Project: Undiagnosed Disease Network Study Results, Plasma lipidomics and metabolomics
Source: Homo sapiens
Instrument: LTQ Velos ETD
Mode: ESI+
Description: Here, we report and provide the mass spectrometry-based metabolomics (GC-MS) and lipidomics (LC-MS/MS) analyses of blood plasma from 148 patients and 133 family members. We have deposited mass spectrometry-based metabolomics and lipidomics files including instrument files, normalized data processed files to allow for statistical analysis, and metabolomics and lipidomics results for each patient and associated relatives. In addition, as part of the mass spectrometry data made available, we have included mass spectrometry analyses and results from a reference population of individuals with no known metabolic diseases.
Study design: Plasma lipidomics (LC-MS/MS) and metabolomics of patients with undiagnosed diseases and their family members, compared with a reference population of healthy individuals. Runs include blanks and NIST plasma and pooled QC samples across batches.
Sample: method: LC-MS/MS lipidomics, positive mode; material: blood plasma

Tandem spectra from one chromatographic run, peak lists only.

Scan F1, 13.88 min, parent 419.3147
mz,intensity
402.2269,16
401.3326,54
400.3206,4
384.2151,3
383.2906,7
375.2070,4
373.3133,5
363.2864,10
361.2822,5
359.2597,8
335.4020,5
331.3466,5
321.3564,9
307.2161,9
293.2468,35
289.0959,10
279.1900,7
275.0664,100
265.2936,4
261.2346,8
249.1868,3
195.1922,3
191.1088,3
167.1345,4
149.0773,13
141.1634,6
127.0744,61
123.1627,3
113.1409,5
99.0911,4
85.1023,18

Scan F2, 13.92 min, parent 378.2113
mz,intensity
363.2559,8
361.1762,74
360.2881,100
359.3083,33
343.1876,19
342.3331,11
334.1761,10
333.2140,10
320.3035,13
319.3423,9
318.2336,33
315.2187,12
290.2226,12
289.2611,16
271.2600,7
248.1418,25
231.1639,13
195.1050,18
171.0783,10
157.0287,46
155.0866,10
142.0736,9
141.0507,36
139.1470,8
137.1464,9
131.0039,10
123.1401,47
121.1464,9
115.0793,39
113.0161,42
111.0776,26
109.1012,10
101.1366,27
99.0262,65
97.0894,47
95.0974,16

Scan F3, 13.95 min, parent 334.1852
mz,intensity
317.2336,100
315.6761,9
306.2606,12
299.2139,23
298.3003,11
290.2454,4
289.2562,5
288.3530,7
276.1801,7
274.9539,7
274.2857,10
272.3298,8
271.2130,5
270.3368,7
257.1331,9
229.1012,4
220.0984,5
215.1810,29
187.1830,11
183.1845,5
181.2048,10
171.1173,24
169.1853,39
167.1593,21
157.1898,10
155.1373,5
153.1237,4
149.1610,28
143.0491,8
129.1510,10
123.1016,11
115.1175,30
113.1017,32
109.0956,28
99.0989,16
95.1327,5

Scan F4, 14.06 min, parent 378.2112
mz,intensity
361.2687,67
360.2935,100
359.3256,37
343.2324,13
342.4247,14
334.2668,6
333.2805,10
332.2071,12
320.3972,10
318.3609,16
317.7037,11
315.2567,13
289.2589,9
248.2358,29
231.1504,13
195.2194,11
183.1990,7
181.1047,6
171.1625,7
159.1957,10
157.0106,42
155.2029,9
151.0787,6
142.1449,15
141.1343,23
137.0575,7
131.1148,8
127.1358,7
125.1133,7
123.0656,16
115.1285,34
113.1397,25
111.1529,22
101.0283,18
99.0263,53
97.0048,24

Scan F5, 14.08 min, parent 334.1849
mz,intensity
317.1678,100
316.2585,57
299.1794,19
298.3025,7
292.0901,6
276.1906,8
274.2683,8
273.0221,4
267.2791,6
262.1142,4
257.1189,5
220.1795,4
215.1595,10
204.1989,8
203.1906,5
199.1956,5
187.0715,5
181.1810,5
171.1655,18
169.1828,26
167.1140,9
159.1447,5
157.1568,15
154.9470,10
151.1385,6
149.1036,27
131.0993,15
125.0951,7
123.1646,13
115.1045,19
113.0665,23
110.9064,8
109.0864,15
99.0993,16
97.1122,32
95.1321,7

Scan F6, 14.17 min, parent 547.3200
mz,intensity
530.4781,40
529.4586,100
528.4824,22
512.3624,10
511.4146,9
503.1911,11
501.4634,6
489.4059,23
488.5615,4
487.2777,18
486.5891,4
473.3910,6
471.2645,6
459.2392,15
449.2271,4
447.3672,4
443.1849,4
433.3271,5
417.2293,17
415.3589,6
413.2231,4
403.3585,6
401.2511,5
363.0928,4
361.2568,6
359.2276,4
341.2654,7
313.2765,4
309.2747,5
305.3115,7
299.2403,4
277.1158,4
265.3090,4
257.2440,5
237.1624,4
211.1777,4

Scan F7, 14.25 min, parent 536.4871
mz,intensity
519.4434,45
518.3927,7
379.9641,3
379.2863,100
273.2339,4
239.1329,42
133.0334,5

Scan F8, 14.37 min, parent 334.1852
mz,intensity
318.0420,5
317.2157,100
316.2224,73
299.1851,27
298.2598,9
292.2856,5
289.3162,9
276.1053,6
274.2119,8
272.1654,6
271.2068,17
257.1432,12
243.1369,6
241.1482,6
239.2164,6
238.2566,7
222.1516,6
215.0939,19
193.1601,7
187.1106,6
178.1247,6
171.0945,19
169.0760,32
167.1104,16
157.1774,18
152.1696,6
149.1259,16
139.1666,7
131.0387,6
127.1117,5
125.1090,9
123.1210,18
115.0127,18
109.0802,23
99.0382,29
97.0924,26

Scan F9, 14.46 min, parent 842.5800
mz,intensity
831.6365,15
825.6812,56
824.6354,100
810.6413,17
808.6750,13
807.6230,27
806.8808,32
798.4369,17
784.6262,20
783.6713,70
782.8552,38
782.1181,45
768.5537,13
764.7483,13
763.9834,11
757.3778,27
754.8136,11
731.8909,13
728.3107,16
725.0970,18
721.5254,11
712.5776,26
674.2778,12
611.4626,15
598.3267,28
551.3904,15
513.4287,18
510.4216,12
481.4811,13
468.2531,11
462.1461,11
423.3303,13
369.1268,13
353.1938,13
281.0488,14
184.1377,14

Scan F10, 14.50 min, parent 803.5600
mz,intensity
786.5159,55
785.6053,21
784.4487,4
730.4661,12
729.4603,6
562.2917,4
561.3484,3
221.1326,20
220.1403,73
219.1448,100
204.2250,4
203.0838,6

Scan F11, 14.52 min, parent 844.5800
mz,intensity
835.3795,19
827.7214,17
826.8494,100
826.1224,17
815.1040,14
809.6628,35
808.2314,16
800.4605,17
788.4727,13
786.7097,29
785.4758,24
784.6039,31
759.5659,20
756.7000,27
724.6417,20
714.5776,35
712.6466,14
682.6249,13
659.6642,13
640.7426,13
599.7800,19
569.4057,15
540.3813,13
520.5270,66
502.5450,37
498.4214,13
495.1566,31
470.3940,13
468.4154,23
458.5505,16
451.2762,17
440.2703,17
424.1700,15
411.3246,14
264.2812,17
184.1460,13

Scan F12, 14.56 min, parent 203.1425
mz,intensity
187.1741,10
185.9967,6
185.2280,52
184.1855,3
175.1641,64
170.1777,6
162.0532,22
161.1696,59
157.1428,23
147.1517,9
145.1919,22
143.0718,100
142.1766,24
133.1342,25
123.1478,9
121.1501,7
116.1460,4
